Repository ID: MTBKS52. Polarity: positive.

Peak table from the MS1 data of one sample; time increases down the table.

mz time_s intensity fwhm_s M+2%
630.582 947 4.1e1 4 -
664.659 947 3.8e1 9 -
560.504 947 3.0e1 11 -
570.591 947 2.3e1 9 -
101.504 947 2.1e1 8 -
480.435 947 1.9e1 10 -
140.993 948 5.8e1 13 -
141.979 948 5.4e1 10 -
662.637 948 4.7e1 7 -
579.547 948 3.8e1 13 -
688.656 948 3.3e1 7 -
672.624 948 2.5e1 5 -
861.457 948 2.5e1 8 -
684.630 948 2.0e1 5 -
540.533 948 5.1e1 15 -
636.622 948 4.9e1 14 -
648.623 948 4.6e1 6 -
526.522 948 4.5e1 5 -
595.591 948 3.3e1 5 -
663.627 948 2.8e1 9 -
508.482 948 2.4e1 6 -
494.801 948 1.3e1 6 -
568.561 949 5.8e1 11 -
507.258 949 3.2e1 10 -
142.990 949 2.2e1 9 -
115.964 949 2.1e1 5 -
728.675 949 1.6e1 5 -
466.399 949 1.2e1 2 -
582.580 949 5.8e1 5 -
581.565 949 4.2e1 5 -
591.545 949 3.7e1 7 -
587.514 949 2.0e1 6 -
701.651 949 1.7e1 7 -
717.178 949 9.1e0 4 -
591.557 950 3.3e1 9 -
521.460 950 2.3e1 5 -
625.627 950 2.2e1 3 -
671.580 950 1.9e1 6 -
506.453 950 1.8e1 6 -
243.881 950 5.1e1 8 -
632.593 950 4.9e1 6 -
619.582 950 3.6e1 5 -
614.545 950 3.3e1 4 -
553.545 950 2.9e1 3 -
401.286 950 2.8e1 6 -
529.382 950 1.8e1 3 -
857.521 950 1.6e1 8 -
102.128 950 1.4e1 5 -
138.972 950 1.1e1 4 -
536.509 951 4.4e1 6 -
607.584 951 4.4e1 2 -
674.631 951 3.5e1 5 -
498.491 951 3.0e1 8 -
659.595 951 2.4e1 5 -
696.655 951 2.2e1 4 -
671.598 951 1.8e1 6 -
100.953 951 1.1e1 4 -
565.538 951 3.6e1 3 -
512.507 951 3.1e1 12 -
186.975 951 3.1e1 7 -
598.504 951 3.0e1 6 -
656.597 951 2.9e1 5 -
354.189 951 2.3e1 4 -
101.008 951 1.9e1 6 -
751.516 951 1.3e1 4 -
720.705 952 2.5e1 4 -
112.087 952 2.0e1 5 -
441.303 952 1.6e1 4 -
526.399 952 1.6e1 4 -
415.284 952 1.4e1 7 -
708.473 952 1.1e1 4 -
676.658 952 4.3e1 5 -
510.486 952 4.0e1 8 -
647.593 952 3.7e1 4 -
508.473 952 3.5e1 7 -
686.631 952 3.2e1 9 -
556.552 952 3.1e1 3 -
549.507 952 2.4e1 6 -
284.903 952 1.9e1 10 -
709.679 952 1.8e1 3 -
722.696 952 1.4e1 2 -
740.698 952 1.3e1 4 -
604.563 953 5.7e1 3 -
548.513 953 3.9e1 4 -
589.532 953 3.2e1 12 -
103.955 953 2.3e1 14 -
528.420 953 1.8e1 4 -
524.500 953 5.1e1 6 -
522.492 953 4.8e1 12 -
558.495 953 2.2e1 10 -
529.416 953 1.5e1 4 -
527.523 953 1.4e1 5 -
562.517 954 5.4e1 3 -
660.629 954 4.0e1 6 -
630.577 954 3.6e1 4 -
482.448 954 3.1e1 6 -
617.565 954 3.0e1 5 -
413.264 954 2.5e1 5 -
687.621 954 2.0e1 4 -
547.473 954 1.8e1 6 -
445.303 954 1.7e1 4 -
708.724 954 1.4e1 5 -
697.623 954 1.2e1 4 -
458.456 954 1.1e1 5 -
618.577 954 5.4e1 8 -
582.583 954 4.5e1 4 -
652.656 954 4.0e1 13 -
541.542 954 2.2e1 5 -
138.977 954 1.6e1 7 -
711.456 954 1.5e1 2 -
141.982 955 4.5e1 5 -
637.617 955 3.4e1 4 -
600.529 955 3.4e1 5 -
663.646 955 2.8e1 6 -
245.880 955 2.4e1 19 -
615.544 955 2.3e1 4 -
136.019 955 1.9e1 9 -
664.659 955 4.3e1 7 -
593.567 955 3.5e1 2 -
145.953 955 3.2e1 5 -
546.496 955 3.1e1 4 -
243.884 956 5.2e1 10 -
574.515 956 4.8e1 32 -
609.600 956 3.6e1 10 -
631.580 956 3.2e1 6 -
633.593 956 3.0e1 4 -
629.562 956 2.6e1 8 -
597.605 956 2.0e1 7 -
857.504 956 1.3e1 3 -
709.460 956 1.0e1 3 -
602.551 956 5.6e1 7 -
526.516 956 3.7e1 12 -
102.128 956 1.9e1 5 -
506.460 956 1.7e1 4 -
928.220 956 1.6e1 4 -
650.643 957 4.3e1 5 -
561.505 957 2.8e1 3 -
523.484 957 2.3e1 3 -
674.640 957 4.5e1 9 -
619.576 957 4.3e1 7 -
690.661 957 3.5e1 7 -
112.515 957 3.5e1 14 -
520.475 957 3.1e1 17 -
663.453 957 2.3e1 4 -
687.634 957 1.8e1 5 -
494.465 957 1.7e1 4 -
624.616 958 5.0e1 27 -
539.512 958 2.9e1 7 -
429.318 958 2.0e1 8 -
480.424 958 1.9e1 6 -
101.009 958 1.5e1 5 -
610.607 958 5.8e1 16 -
551.516 958 3.1e1 5 -
113.014 958 3.0e1 14 -
617.549 958 2.9e1 4 -
528.416 958 2.2e1 5 -
599.509 958 2.0e1 5 -
492.450 958 1.4e1 5 -
648.626 959 5.3e1 11 -
658.602 959 3.9e1 10 -
182.961 959 3.7e1 2 -
642.563 959 3.5e1 8 -
647.617 959 2.6e1 5 -
691.666 959 2.1e1 7 -
728.670 959 1.7e1 5 -
140.959 959 9.3e0 3 -
646.602 959 4.9e1 7 -
616.559 959 4.7e1 9 -
146.982 959 3.3e1 5 -
605.556 960 4.6e1 9 -
588.530 960 4.5e1 16 -
659.606 960 3.4e1 9 -
339.333 960 3.2e1 7 -
142.989 960 2.1e1 10 -
341.264 960 1.7e1 4 -
932.587 960 1.1e1 5 -
554.555 960 5.8e1 4 -
184.982 960 5.7e1 22 -
522.487 960 3.1e1 3 -
861.446 960 2.8e1 4 -
546.490 960 2.5e1 10 -
124.086 960 1.2e1 4 -
565.534 961 4.3e1 9 -
524.513 961 4.1e1 5 -
615.519 961 2.2e1 4 -
693.682 961 2.2e1 4 -
523.481 961 1.9e1 3 -
453.775 961 1.5e1 5 -
632.586 961 5.9e1 5 -
568.565 961 5.7e1 4 -
540.537 961 4.9e1 9 -
652.639 961 3.9e1 5 -
384.339 961 2.6e1 6 -
357.265 961 2.2e1 7 -
100.008 961 2.0e1 8 -
507.451 961 1.9e1 4 -
657.602 962 2.5e1 7 -
518.462 962 1.4e1 4 -
634.607 962 5.5e1 9 -
567.551 962 4.2e1 11 -
